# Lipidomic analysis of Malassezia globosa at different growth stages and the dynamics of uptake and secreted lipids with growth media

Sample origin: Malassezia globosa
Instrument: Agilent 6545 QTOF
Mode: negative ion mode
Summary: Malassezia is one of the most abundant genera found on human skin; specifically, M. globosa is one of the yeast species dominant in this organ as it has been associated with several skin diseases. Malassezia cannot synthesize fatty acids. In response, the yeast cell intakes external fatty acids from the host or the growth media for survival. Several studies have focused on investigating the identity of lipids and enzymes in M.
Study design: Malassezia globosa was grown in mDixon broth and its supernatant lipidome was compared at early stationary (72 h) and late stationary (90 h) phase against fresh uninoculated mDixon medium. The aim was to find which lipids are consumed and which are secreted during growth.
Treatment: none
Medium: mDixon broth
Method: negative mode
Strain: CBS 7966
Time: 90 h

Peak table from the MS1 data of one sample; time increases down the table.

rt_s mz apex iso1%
440 355.159 1.6e3 -
440 343.249 1.6e3 -
440 104.021 1.4e3 -
440 431.265 1.3e3 -
440 665.460 1.3e3 -
440 465.307 1.2e3 47
440 132.923 1.2e3 -
440 340.236 1.1e3 -
440 435.295 1.1e3 -
440 533.458 1.1e3 -
440 385.243 1.0e3 -
440 639.504 1.0e3 -
440 217.035 1.0e3 -
440 692.476 9.6e2 -
440 356.163 9.5e2 -
440 403.308 8.6e2 -
441 481.335 1.3e3 -
441 473.311 1.3e3 -
441 443.351 1.2e3 -
441 410.329 1.1e3 -
441 449.310 9.7e2 -
441 499.310 8.9e2 -
441 430.267 8.5e2 -
441 725.643 8.9e2 72
441 405.270 8.8e2 -
441 297.047 8.8e2 -
442 697.547 8.9e2 -
442 165.041 1.4e3 -
442 416.327 1.3e3 -
442 461.329 1.1e3 -
442 315.076 1.0e3 -
442 299.027 1.0e3 -
443 262.038 8.5e2 -
444 443.247 1.7e3 -
444 172.831 1.5e3 -
444 232.013 1.3e3 -
445 168.836 1.6e3 -
445 247.023 1.1e3 -
445 128.998 9.7e2 -
445 174.024 1.4e3 -
445 112.007 1.1e3 -
445 147.009 1.7e3 -
446 248.025 1.5e3 -
446 104.997 1.1e3 -
446 331.265 1.2e3 -
447 207.011 1.1e3 -
447 541.450 9.7e2 -
447 515.322 1.9e3 41
447 186.007 1.5e3 -
447 177.016 9.0e2 -
447 235.024 8.5e2 -
447 233.009 1.5e3 -
448 530.320 1.0e3 -
448 231.011 1.0e3 -
449 182.988 1.8e3 -
449 103.001 1.6e3 -
449 249.021 1.5e3 -
449 247.025 1.1e3 -
449 1036.995 8.8e2 -
449 129.021 1.7e3 -
449 174.007 1.7e3 -
449 149.004 1.1e3 -
450 201.023 1.7e3 -
450 488.314 1.6e3 -
450 136.863 1.4e3 -
450 156.015 1.1e3 -
450 613.507 1.0e3 -
450 218.929 1.0e3 -
450 116.929 8.7e2 -
450 113.003 1.2e3 -
450 246.027 1.0e3 -
451 484.277 1.6e3 -
451 109.041 1.5e3 -
451 443.265 9.0e2 -
452 410.329 9.9e2 -
452 415.269 9.7e2 -
452 483.282 8.7e2 -
452 413.255 1.2e3 -
452 297.048 1.1e3 -
452 299.028 9.5e2 -
452 416.327 9.5e2 -
452 564.511 1.9e3 -
452 423.296 1.8e3 37
452 489.278 1.3e3 26
452 438.315 1.1e3 -
452 635.151 9.9e2 55
452 395.263 9.0e2 -
452 240.061 8.4e2 -
453 282.285 1.6e3 -
453 451.294 1.2e3 -
453 297.154 9.7e2 -
453 166.041 1.2e3 -
453 337.207 1.2e3 -
453 265.149 1.1e3 -
453 509.318 9.5e2 -
453 481.333 9.4e2 -
453 421.229 9.4e2 -
453 483.278 8.6e2 -
453 565.381 9.4e2 -
453 313.219 8.4e2 -
454 442.269 1.6e3 -
454 349.237 1.5e3 -
454 418.326 1.3e3 -
454 456.265 9.8e2 -
454 139.007 1.6e3 -
454 468.265 9.6e2 -
455 485.274 1.7e3 47
455 246.066 9.1e2 -
455 235.024 1.4e3 -
455 469.262 1.4e3 -
456 104.997 1.1e3 -
457 115.920 1.6e3 -
457 172.830 1.5e3 -
457 174.024 1.4e3 -
458 218.928 1.4e3 -
458 516.324 1.0e3 -
459 146.012 1.8e3 -
459 112.007 1.3e3 -
459 156.014 1.2e3 -
459 161.005 1.2e3 -
460 245.030 8.8e2 -
460 219.011 9.2e2 -
460 284.268 9.1e2 -
461 177.016 1.0e3 -
462 143.901 1.5e3 -
463 234.026 9.1e2 -
463 148.008 1.1e3 -
463 231.012 9.5e2 -
464 114.020 1.4e3 -
465 293.180 1.3e3 -
465 173.010 9.1e2 -
465 206.014 1.1e3 -
465 233.030 9.8e2 -
466 558.331 8.5e2 -
466 221.024 1.0e3 -
466 168.836 1.4e3 -
466 269.250 1.3e3 -
467 246.026 1.4e3 -
468 307.266 1.1e3 -
468 499.310 8.4e2 -
469 499.307 1.0e3 -
469 765.570 1.0e3 -
470 457.300 1.5e3 -
470 160.008 8.6e2 -
470 136.862 1.4e3 -
470 128.999 1.2e3 -
471 500.314 1.1e3 -
471 169.833 1.0e3 -
471 789.619 9.3e2 -
471 231.011 9.2e2 -
472 149.004 1.2e3 -
473 141.020 8.5e2 -
474 231.014 8.9e2 -
474 177.002 9.1e2 -
476 190.019 1.5e3 -
477 725.644 1.3e3 -
477 762.603 9.9e2 -
477 104.021 1.1e3 -
478 747.619 1.0e3 -
478 251.017 9.0e2 -
478 269.249 1.4e3 -
478 726.647 8.9e2 -
479 125.900 1.5e3 -
479 217.035 9.1e2 -
479 119.025 9.0e2 -
479 116.025 1.6e3 -
479 247.061 1.0e3 -
481 235.022 1.0e3 -
483 687.524 1.1e3 -
483 156.014 1.4e3 -
483 104.021 9.4e2 -
483 203.034 8.9e2 -
484 113.003 1.6e3 -
484 246.065 8.9e2 -
484 177.016 1.1e3 -
484 109.041 9.5e2 -
485 284.268 9.8e2 -
487 218.031 1.6e3 -
487 105.017 1.7e3 -
487 248.025 1.9e3 -
488 262.039 1.1e3 -
489 709.152 1.3e3 -
490 669.512 1.4e3 64
490 109.041 9.6e2 -
490 104.997 1.2e3 -
491 107.025 1.2e3 -
491 203.034 1.1e3 -
491 160.009 1.0e3 -
491 193.012 9.0e2 -
493 326.188 9.1e2 -
493 217.035 1.1e3 -
493 123.902 1.7e3 -
493 119.025 1.0e3 -
494 221.009 9.4e2 -
494 129.000 9.5e2 -
495 189.022 9.5e2 -
497 170.833 1.7e3 -
497 147.009 1.9e3 -
498 221.024 8.7e2 -
499 247.024 1.7e3 -
